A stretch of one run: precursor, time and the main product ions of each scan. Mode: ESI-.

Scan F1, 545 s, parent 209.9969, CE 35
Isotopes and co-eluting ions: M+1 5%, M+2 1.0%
56.017   93
68.994   999
88.968   505
90.956   87
93.917   83
94.027   133
104.993   157
120.010   652
121.027   109
142.990   116
166.052   506
166.991   586
170.985   195

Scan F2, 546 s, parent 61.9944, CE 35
60.991   999
61.986   661

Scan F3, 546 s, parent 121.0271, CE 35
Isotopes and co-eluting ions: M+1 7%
93.032   999
94.036   68
121.027   453

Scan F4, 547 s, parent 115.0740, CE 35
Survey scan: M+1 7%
71.012   171
83.012   256
115.074   999

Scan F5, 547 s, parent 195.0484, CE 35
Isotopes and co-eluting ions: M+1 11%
57.033   56
59.012   139
61.019   112
71.012   96
72.991   62
75.007   937
85.027   89
87.007   188
89.022   72
99.006   147
105.064   92
105.091   60
106.067   152
129.017   586
130.020   38
132.046   153
133.050   81
150.084   60
159.027   50
177.038   67
195.049   999

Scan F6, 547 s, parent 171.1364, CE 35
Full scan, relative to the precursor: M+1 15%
78.957   65
96.958   22
127.074   60
128.033   197
130.039   8
171.137   999

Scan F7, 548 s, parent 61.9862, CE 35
60.991   999
61.986   515

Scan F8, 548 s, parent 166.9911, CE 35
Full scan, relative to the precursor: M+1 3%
68.994   999
166.991   60

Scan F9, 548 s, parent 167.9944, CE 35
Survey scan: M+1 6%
68.994   999

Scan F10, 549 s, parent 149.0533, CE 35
103.057   195
104.060   412
105.064   999
106.067   91
130.040   255
131.043   116
132.046   527
149.054   78

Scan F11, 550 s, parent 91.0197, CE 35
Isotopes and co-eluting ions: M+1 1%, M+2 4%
59.965   53
74.989   999
75.960   58
91.020   294

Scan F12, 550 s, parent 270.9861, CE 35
64.950   137
74.005   999
86.022   253
105.977   41
117.994   60
120.010   634
151.982   367
183.954   51

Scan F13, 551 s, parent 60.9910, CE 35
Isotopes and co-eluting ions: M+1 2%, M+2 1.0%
60.991   999

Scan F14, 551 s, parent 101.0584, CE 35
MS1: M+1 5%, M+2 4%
56.994   43
57.033   7
60.991   16
73.027   5
101.058   999

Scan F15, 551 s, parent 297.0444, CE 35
149.007   999
150.007   68
223.026   50
264.982   599
265.983   105
281.014   277
282.014   57
282.992   95
297.045   961

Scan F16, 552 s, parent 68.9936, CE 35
68.012   14
68.994   999

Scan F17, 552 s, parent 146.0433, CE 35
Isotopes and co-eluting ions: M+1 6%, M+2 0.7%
102.054   999
103.057   59
128.033   554
146.043   387

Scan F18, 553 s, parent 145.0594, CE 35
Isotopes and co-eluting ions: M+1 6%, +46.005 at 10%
102.054   999
128.033   579

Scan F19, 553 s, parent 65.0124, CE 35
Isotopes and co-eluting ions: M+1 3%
64.005   17
65.012   999

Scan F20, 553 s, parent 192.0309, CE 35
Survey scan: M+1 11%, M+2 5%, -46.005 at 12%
58.994   119
59.012   114
59.997   47
60.034   58
60.990   185
61.018   151
103.001   104
103.057   122
103.085   138
104.060   237
104.088   64
104.999   861
105.064   171
106.067   125
120.010   999
129.037   104
130.039   322
130.990   78
131.043   82
132.046   200
133.050   56
147.075   60
148.021   65
148.050   59
148.077   170
174.057   110

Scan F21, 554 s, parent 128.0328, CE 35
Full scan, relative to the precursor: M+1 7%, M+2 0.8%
69.693   18
85.027   23
95.641   18
116.927   19
128.033   999

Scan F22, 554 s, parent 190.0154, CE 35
58.994   899
60.034   119
61.019   300
100.038   68
102.054   999
102.081   279
103.057   55
112.038   53
128.033   952
128.060   89
129.036   107
130.040   74
146.026   320
146.043   123
146.071   372
172.050   229
190.015   211

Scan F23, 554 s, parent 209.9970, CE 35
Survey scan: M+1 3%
68.994   579
82.902   80
88.968   905
94.027   100
101.135   69
104.993   81
120.010   999
166.052   174
166.991   190
170.986   179
176.795   93

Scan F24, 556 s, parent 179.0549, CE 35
60.035   593
61.019   253
90.045   661
91.048   999
100.001   75
116.052   73
117.027   258
117.055   64
118.011   218
134.062   291
135.065   169
161.045   42
179.055   380

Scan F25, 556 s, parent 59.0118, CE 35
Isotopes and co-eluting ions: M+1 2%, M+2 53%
57.974   15
59.012   999

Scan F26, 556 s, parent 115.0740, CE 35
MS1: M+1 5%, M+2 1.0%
59.012   12
71.012   163
83.012   227
115.074   999

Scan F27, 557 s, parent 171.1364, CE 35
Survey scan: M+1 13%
57.974   57
58.994   10
78.957   59
86.004   18
96.958   21
103.048   11
127.074   61
128.033   164
130.039   10
137.016   7
155.981   7
171.137   999

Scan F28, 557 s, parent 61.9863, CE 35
60.991   999
61.986   459

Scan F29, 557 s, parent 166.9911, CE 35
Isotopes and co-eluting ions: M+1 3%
68.994   999
166.991   46

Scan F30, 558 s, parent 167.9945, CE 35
68.994   999

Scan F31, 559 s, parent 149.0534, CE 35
103.057   190
104.060   410
105.064   999
106.067   96
130.040   242
131.043   113
132.046   571
149.054   82

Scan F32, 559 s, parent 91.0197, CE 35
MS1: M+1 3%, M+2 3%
59.965   47
74.989   999
75.960   73
91.020   317

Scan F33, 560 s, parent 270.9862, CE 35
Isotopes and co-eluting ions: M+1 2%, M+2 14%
64.950   150
74.005   999
86.022   274
117.994   60
120.010   629
151.982   330
183.954   41

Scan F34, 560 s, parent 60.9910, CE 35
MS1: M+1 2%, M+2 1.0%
60.991   999

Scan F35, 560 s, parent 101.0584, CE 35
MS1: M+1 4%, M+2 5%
56.994   55
60.991   9
101.058   999

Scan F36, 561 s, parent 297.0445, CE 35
74.005   106
92.999   49
100.038   137
132.010   54
149.007   999
150.007   67
151.982   49
178.015   119
223.026   66
264.982   520
265.982   90
281.013   239
282.015   40
282.992   126
297.045   757

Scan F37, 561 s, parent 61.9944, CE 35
60.991   999
61.986   535

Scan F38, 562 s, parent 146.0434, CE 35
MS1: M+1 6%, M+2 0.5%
102.054   999
103.057   62
128.033   486
146.043   325

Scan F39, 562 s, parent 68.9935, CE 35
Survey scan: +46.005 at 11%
50.002   10
68.994   999

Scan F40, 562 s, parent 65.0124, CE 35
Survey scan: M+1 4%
64.005   14
65.012   999

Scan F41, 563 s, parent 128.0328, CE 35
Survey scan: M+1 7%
66.082   13
78.417   11
80.465   16
116.504   12
128.033   999

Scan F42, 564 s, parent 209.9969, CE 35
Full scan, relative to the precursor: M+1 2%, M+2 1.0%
68.994   765
88.968   909
120.010   999
121.027   156
142.991   137
156.188   122
166.051   220
166.991   528
168.989   133

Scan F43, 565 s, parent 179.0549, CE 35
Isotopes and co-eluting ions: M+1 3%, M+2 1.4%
60.034   539
61.019   234
74.022   79
90.045   677
91.048   999
100.001   59
116.051   43
117.027   234
118.011   216
134.062   291
135.065   131
161.044   85
179.055   391

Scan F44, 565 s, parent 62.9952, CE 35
61.986   999
62.983   8
62.995   61

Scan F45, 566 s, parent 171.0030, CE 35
57.974   999
58.994   268
78.957   227
86.005   291
110.005   132
127.074   109
128.033   436
128.969   93
137.016   188
155.980   201
171.005   234

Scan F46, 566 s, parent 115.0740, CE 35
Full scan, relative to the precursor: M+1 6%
71.012   184
83.012   254
84.015   13
115.074   999

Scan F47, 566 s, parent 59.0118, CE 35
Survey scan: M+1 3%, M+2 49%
57.974   11
59.012   999

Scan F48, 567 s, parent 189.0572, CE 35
59.012   127
60.034   84
61.018   259
100.038   56
100.074   46
102.054   964
102.081   222
128.033   999
128.060   73
130.040   44
144.064   63
146.043   120
146.071   305
170.043   41
172.050   205

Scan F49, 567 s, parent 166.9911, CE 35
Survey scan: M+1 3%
68.994   999
166.991   58

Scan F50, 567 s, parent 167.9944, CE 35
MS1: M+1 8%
68.994   999

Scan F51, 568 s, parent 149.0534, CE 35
103.057   206
104.060   422
105.064   999
106.067   89
130.040   257
131.043   112
132.046   550
149.054   82

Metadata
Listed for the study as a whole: Human (Intestinal bacteria), Mouse (Intestinal bacteria), Bacteroides (B.fragilis and B.thetaiotaomicron)
Instrument: Thermo Q-Exactive HF
Time: 24 h
Method: HILIC-HRMS
Treatment: 13C-labelled inulin tracer
Material: microbial cells
Data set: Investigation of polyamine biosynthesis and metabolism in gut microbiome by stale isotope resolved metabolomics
